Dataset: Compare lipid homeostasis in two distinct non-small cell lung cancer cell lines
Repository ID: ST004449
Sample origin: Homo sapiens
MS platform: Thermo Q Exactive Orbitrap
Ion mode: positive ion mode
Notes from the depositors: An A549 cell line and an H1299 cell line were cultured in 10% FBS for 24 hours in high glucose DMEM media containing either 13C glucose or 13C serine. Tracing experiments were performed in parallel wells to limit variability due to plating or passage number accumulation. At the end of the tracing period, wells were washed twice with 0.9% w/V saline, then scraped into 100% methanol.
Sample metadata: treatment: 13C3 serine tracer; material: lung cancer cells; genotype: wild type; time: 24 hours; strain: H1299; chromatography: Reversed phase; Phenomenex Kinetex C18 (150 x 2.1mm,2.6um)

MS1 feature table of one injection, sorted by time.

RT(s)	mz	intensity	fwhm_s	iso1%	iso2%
21	300.0774	2.3e5	61	-	-
35	282.0535	1.6e5	8	-	-
55	282.0535	1.8e5	12	-	-
61	329.0068	2.7e5	2	-	-
61	282.0539	1.5e5	4	-	-
61	256.9647	3.6e5	2	-	-
61	274.9752	1.7e5	2	-	-
62	452.3218	2.2e5	2	24	-
83	344.0585	5.0e5	4	11	-
83	327.0796	3.5e5	3	11	-
84	613.1589	1.1e6	6	31	-
85	615.1655	1.4e6	6	24	5
85	322.0765	4.9e5	7	11	-
85	305.0980	2.8e5	4	9	-
86	472.1500	2.1e5	4	-	-
86	405.0091	1.3e6	6	9	-
86	608.0885	1.2e6	6	17	5
86	307.0835	7.8e5	7	36	-
86	292.1023	6.3e5	4	11	-
86	470.1434	5.4e5	4	24	4
86	274.0918	3.7e5	3	13	-
86	324.1285	3.0e5	4	10	-
86	475.1488	2.9e5	4	21	-
86	558.1859	2.6e5	7	25	-
86	333.1400	2.0e5	4	11	-
86	400.1445	1.8e5	5	-	-
87	414.0962	3.2e5	7	20	13
87	471.1816	3.2e5	7	20	-
87	308.5879	2.9e5	6	24	-
87	574.0942	2.1e5	6	27	-
87	311.0897	1.6e5	6	-	-
87	497.1308	2.6e5	6	22	-
87	471.2180	2.5e5	3	26	-
87	454.0887	1.6e5	10	-	-
87	404.1162	1.6e5	6	-	-
87	667.1248	1.5e5	6	-	-
88	432.1166	1.1e6	5	17	3
88	414.1060	5.6e5	6	19	7
88	664.1160	5.0e5	6	47	50
88	422.1264	3.9e5	5	20	18
